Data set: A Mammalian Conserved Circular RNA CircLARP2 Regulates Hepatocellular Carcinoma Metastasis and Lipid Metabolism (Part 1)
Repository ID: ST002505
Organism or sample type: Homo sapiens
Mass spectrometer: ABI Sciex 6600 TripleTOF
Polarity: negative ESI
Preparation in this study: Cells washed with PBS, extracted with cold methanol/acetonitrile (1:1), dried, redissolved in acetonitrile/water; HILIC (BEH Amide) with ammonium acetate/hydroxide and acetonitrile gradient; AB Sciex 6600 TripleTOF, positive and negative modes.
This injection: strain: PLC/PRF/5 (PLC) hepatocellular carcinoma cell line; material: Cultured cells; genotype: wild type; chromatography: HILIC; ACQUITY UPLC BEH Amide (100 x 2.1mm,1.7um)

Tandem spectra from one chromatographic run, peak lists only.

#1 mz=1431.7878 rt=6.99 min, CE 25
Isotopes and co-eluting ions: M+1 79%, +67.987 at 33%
main peaks (above 25% of base peak): 1267.7272,1213.2646,387.3997,228.9877,215.0632,215.0432,139.8620

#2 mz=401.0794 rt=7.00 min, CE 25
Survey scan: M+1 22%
main peaks (above 25% of base peak): 357.0893,331.1103,214.2630,214.2402,112.9851 | other peaks (below 25%): 313.0998,301.9037,290.0290,264.9399,264.8764,248.9015,220.1895,119.0066,81.9068

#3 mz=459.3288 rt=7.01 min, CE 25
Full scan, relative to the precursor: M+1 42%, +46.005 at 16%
main peaks (above 25% of base peak): 459.3289 | other peaks (below 25%): 437.5096,216.3964,174.9547,116.8129,97.7583,75.2583

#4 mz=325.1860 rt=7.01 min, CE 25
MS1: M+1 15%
main peaks (above 25% of base peak): 325.1849 | other peaks (below 25%): 207.1805,189.0080,188.9498,174.9559,174.0727,146.9611,126.9052

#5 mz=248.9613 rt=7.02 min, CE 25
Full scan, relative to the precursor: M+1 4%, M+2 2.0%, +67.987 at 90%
main peaks (above 25% of base peak): 112.9850 | other peaks (below 25%): 180.9124

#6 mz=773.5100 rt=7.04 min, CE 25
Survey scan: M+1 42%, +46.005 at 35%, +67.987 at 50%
main peaks (above 25% of base peak): 112.9849 | other peaks (below 25%): 744.8084,645.4937,563.7811,214.2427,214.2215,121.9511,117.9133,78.0608

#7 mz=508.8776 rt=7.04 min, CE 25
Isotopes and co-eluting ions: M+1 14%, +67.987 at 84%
main peaks (above 25% of base peak): 304.9145,174.9557 | other peaks (below 25%): 456.8211,340.9359,304.8763,301.9037,214.8606,139.9560,112.9854

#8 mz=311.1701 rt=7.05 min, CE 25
main peaks (above 25% of base peak): 174.9559 | other peaks (below 25%): 311.1698,146.9608

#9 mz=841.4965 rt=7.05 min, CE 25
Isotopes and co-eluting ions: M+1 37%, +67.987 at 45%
main peaks (above 25% of base peak): 112.9847 | other peaks (below 25%): 645.4874,273.0181,80.3596

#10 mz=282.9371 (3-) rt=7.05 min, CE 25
main peaks (above 25% of base peak): 152.9781,146.9612 | other peaks (below 25%): 780.2100,579.8284,410.4094,217.9834,174.9562,96.8068,96.0677,89.2419,89.0651,86.4193,82.6418

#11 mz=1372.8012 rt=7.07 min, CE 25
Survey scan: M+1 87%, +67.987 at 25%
main peaks (above 25% of base peak): 639.6382,608.4620,421.3552,290.0892,269.2384,146.0855,116.8813,87.0077

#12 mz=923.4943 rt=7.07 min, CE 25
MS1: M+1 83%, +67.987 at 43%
main peaks (above 25% of base peak): 855.5111,215.0991 | other peaks (below 25%): 846.7570,726.4277,352.3564,303.2350,253.2190,241.0121,142.0751,135.1055,134.9814

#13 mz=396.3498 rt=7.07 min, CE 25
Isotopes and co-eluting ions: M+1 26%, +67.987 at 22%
main peaks (above 25% of base peak): 396.3495 | other peaks (below 25%): 352.3599,249.7607,192.9300,191.9464,174.9555,165.1108,96.8824

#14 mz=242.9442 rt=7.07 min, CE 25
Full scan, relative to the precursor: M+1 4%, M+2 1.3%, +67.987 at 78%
main peaks (above 25% of base peak): 174.9559,146.9608

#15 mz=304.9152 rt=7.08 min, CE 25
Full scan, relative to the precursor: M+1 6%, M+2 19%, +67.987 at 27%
main peaks (above 25% of base peak): 174.9559 | other peaks (below 25%): 146.9607

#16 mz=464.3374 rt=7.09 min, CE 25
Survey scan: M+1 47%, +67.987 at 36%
main peaks (above 25% of base peak): 396.3503 | other peaks (below 25%): 464.3398,404.2685,191.9468

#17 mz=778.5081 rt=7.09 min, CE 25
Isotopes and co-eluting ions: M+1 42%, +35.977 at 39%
main peaks (above 25% of base peak): 571.1411,327.2347,271.9570,241.8557,217.9819,217.9602

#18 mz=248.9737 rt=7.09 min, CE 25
main peaks (above 25% of base peak): 248.9740,112.9849 | other peaks (below 25%): 180.9125

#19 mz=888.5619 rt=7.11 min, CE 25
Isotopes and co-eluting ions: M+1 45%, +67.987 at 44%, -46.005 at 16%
main peaks (above 25% of base peak): 112.9850 | other peaks (below 25%): 275.4524,269.7171,154.6462,151.0460,128.1824,119.3628,80.4253

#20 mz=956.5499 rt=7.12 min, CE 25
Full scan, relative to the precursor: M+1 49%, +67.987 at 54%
main peaks (above 25% of base peak): 112.9850 | other peaks (below 25%): 398.1296,215.0997,100.3687,100.1662

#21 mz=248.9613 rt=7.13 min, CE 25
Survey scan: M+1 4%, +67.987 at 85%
main peaks (above 25% of base peak): 112.9849 | other peaks (below 25%): 180.9122

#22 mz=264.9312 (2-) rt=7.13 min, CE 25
main peaks (above 25% of base peak): 112.9849 | other peaks (below 25%): 495.2915,473.3432,373.6812,310.0414,294.0223,216.3929,205.4162,158.9038,146.8619,138.4798,135.5674,114.3262,108.1956,96.9596,88.0906

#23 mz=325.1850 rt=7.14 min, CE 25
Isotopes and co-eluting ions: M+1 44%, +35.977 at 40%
main peaks (above 25% of base peak): 325.1845 | other peaks (below 25%): 279.8582,210.0071,189.0081,174.9558,146.9599

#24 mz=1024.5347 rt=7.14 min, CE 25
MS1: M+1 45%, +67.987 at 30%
main peaks (above 25% of base peak): 112.9850 | other peaks (below 25%): 986.2561,535.1085,422.7373,373.7235,240.8284,164.1174

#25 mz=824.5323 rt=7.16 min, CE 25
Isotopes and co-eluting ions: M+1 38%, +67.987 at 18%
main peaks (above 25% of base peak): 301.9034,255.2340,227.2032,201.1128,171.1030,125.0966 | other peaks (below 25%): 525.2385,516.3339,134.0382

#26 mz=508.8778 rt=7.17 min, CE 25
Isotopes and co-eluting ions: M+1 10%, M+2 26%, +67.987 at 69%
main peaks (above 25% of base peak): 304.9150,174.9564 | other peaks (below 25%): 288.9404,253.7895,245.8201,236.9353,171.1349,105.8991,105.8905

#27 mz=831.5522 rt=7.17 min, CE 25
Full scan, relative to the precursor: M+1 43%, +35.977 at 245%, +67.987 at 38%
main peaks (above 25% of base peak): 112.9850 | other peaks (below 25%): 703.5470,628.4496,569.4218,301.9411,293.2524,282.8024,279.2339,253.2187,151.1931

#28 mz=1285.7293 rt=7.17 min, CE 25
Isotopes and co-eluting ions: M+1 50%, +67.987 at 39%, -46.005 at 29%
main peaks (above 25% of base peak): 364.2265,304.1409,106.0860,92.1116

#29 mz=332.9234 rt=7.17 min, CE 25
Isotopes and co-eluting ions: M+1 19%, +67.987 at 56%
main peaks (above 25% of base peak): 112.9850 | other peaks (below 25%): 265.1488,180.9739,174.9555

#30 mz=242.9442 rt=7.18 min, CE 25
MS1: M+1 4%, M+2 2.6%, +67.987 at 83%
main peaks (above 25% of base peak): 174.9559,146.9608

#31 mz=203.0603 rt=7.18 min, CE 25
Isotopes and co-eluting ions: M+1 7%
main peaks (above 25% of base peak): 161.0129 | other peaks (below 25%): 203.0601,158.9973,156.9992,118.9656,114.9379

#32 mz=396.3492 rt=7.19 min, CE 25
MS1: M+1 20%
main peaks (above 25% of base peak): 396.3488,191.9462 | other peaks (below 25%): 192.9287,174.9559,152.9974

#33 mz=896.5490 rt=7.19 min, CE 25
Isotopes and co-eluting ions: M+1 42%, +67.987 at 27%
main peaks (above 25% of base peak): 327.2378,301.9067,301.2181,247.7927

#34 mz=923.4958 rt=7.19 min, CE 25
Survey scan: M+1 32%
main peaks (above 25% of base peak): 855.5055,301.9522,242.8795,160.8783

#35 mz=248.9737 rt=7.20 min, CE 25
main peaks (above 25% of base peak): 248.9740,112.9849 | other peaks (below 25%): 180.9128

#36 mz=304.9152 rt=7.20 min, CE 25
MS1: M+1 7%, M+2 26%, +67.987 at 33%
main peaks (above 25% of base peak): 174.9559 | other peaks (below 25%): 146.9608

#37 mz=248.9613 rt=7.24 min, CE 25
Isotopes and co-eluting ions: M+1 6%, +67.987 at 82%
main peaks (above 25% of base peak): 112.9849 | other peaks (below 25%): 180.9124

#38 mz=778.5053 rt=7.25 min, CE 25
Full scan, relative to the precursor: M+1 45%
main peaks (above 25% of base peak): 778.5010,693.4281,549.5928,332.9084,301.9385,255.2368,217.9696

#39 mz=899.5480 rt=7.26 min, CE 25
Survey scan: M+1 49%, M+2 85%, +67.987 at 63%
main peaks (above 25% of base peak): 831.5027,671.4676,301.9450,171.0067,152.9946,112.9847,78.9581 | other peaks (below 25%): 633.1722,511.1388,303.2130,297.7319,281.2512,267.2422,253.2157,204.1606,127.8704

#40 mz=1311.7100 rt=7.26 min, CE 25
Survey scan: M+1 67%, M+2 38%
main peaks (above 25% of base peak): 941.6011,676.9180,587.8313,472.0337,443.9301,434.7337,314.1761,301.9037,160.9665

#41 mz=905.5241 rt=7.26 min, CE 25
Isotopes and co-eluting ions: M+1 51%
main peaks (above 25% of base peak): 905.5276,538.3338,354.1960,322.9942,279.2332,272.7568,241.0148,207.9251,152.9954

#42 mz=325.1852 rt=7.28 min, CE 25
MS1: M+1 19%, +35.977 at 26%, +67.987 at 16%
main peaks (above 25% of base peak): 325.1844,189.0081 | other peaks (below 25%): 279.8591,257.0419,174.9558,144.9440,126.9049,104.9532,98.0970,77.8991

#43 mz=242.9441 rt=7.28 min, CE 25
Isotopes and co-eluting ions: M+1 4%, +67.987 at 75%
main peaks (above 25% of base peak): 174.9559,146.9607

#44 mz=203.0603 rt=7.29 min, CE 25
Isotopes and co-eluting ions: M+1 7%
main peaks (above 25% of base peak): 161.0130 | other peaks (below 25%): 203.0606,156.9992,118.9657,114.9384

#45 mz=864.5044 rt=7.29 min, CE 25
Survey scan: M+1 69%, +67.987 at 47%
main peaks (above 25% of base peak): 112.9849 | other peaks (below 25%): 393.7465,287.5548,182.0106,152.3274,96.8368,86.2741

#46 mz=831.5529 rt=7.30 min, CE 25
main peaks (above 25% of base peak): 279.2330,253.2175,241.0125,216.1288,112.9848 | other peaks (below 25%): 577.2822,560.8050,455.1136,386.1614,223.0023,154.9990,152.9953,151.1213

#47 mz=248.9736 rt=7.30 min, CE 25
main peaks (above 25% of base peak): 248.9740,112.9849 | other peaks (below 25%): 180.9127

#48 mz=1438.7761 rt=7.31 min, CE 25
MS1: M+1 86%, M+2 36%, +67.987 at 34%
main peaks (above 25% of base peak): 1370.7891,1151.7036,958.1974,398.2910,290.0898,223.8824,189.0850,162.8706,87.0081

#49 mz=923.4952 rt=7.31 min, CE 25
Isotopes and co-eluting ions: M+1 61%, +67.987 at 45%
main peaks (above 25% of base peak): 855.5052,255.2338 | other peaks (below 25%): 553.2813,301.2189,241.0108,112.9845,75.0450

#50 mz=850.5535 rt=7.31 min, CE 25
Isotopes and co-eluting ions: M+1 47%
main peaks (above 25% of base peak): 299.7182,281.2491,253.2183,217.8449,171.1018,125.0965

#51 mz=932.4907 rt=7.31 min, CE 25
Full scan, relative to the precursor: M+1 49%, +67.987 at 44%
main peaks (above 25% of base peak): 112.9850 | other peaks (below 25%): 615.5807,486.4701,165.8373,149.1514

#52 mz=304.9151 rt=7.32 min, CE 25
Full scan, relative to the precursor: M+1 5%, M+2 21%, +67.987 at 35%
main peaks (above 25% of base peak): 174.9559 | other peaks (below 25%): 304.9146,146.9607

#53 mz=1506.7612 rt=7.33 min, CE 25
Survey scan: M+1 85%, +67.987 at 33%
main peaks (above 25% of base peak): 1149.7880,625.7401,536.3914,290.0897,215.1122,215.0915,214.9842,116.7820,112.7719,82.1240

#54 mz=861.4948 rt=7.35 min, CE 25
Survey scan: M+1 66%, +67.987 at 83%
main peaks (above 25% of base peak): 793.5081,550.9861,327.2328,284.1348,255.2338,215.0432,174.9563

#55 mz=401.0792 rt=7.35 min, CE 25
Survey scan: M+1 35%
main peaks (above 25% of base peak): 357.0878,331.1099,214.9460,112.9849 | other peaks (below 25%): 313.0968,106.0981,100.9089

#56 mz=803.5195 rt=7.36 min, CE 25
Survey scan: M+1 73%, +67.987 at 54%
main peaks (above 25% of base peak): 112.9850 | other peaks (below 25%): 591.9380,214.1779,204.9143,179.8767,99.1128

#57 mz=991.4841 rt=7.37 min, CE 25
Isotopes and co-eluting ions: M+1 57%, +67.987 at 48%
main peaks (above 25% of base peak): 855.5115,261.1922,241.0123,211.9062,112.9854 | other peaks (below 25%): 406.4145,363.3861

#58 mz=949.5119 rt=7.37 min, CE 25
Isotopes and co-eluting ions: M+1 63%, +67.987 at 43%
main peaks (above 25% of base peak): 881.5154,676.7318,292.2541,257.2008,112.9849

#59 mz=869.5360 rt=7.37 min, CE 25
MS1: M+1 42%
main peaks (above 25% of base peak): 331.2673,327.2367,283.2420,217.1169,211.9411,112.9853

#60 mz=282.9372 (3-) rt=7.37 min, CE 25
main peaks (above 25% of base peak): 217.9680,193.9117,146.9833,146.9609 | other peaks (below 25%): 133.7941,118.1854,97.0468
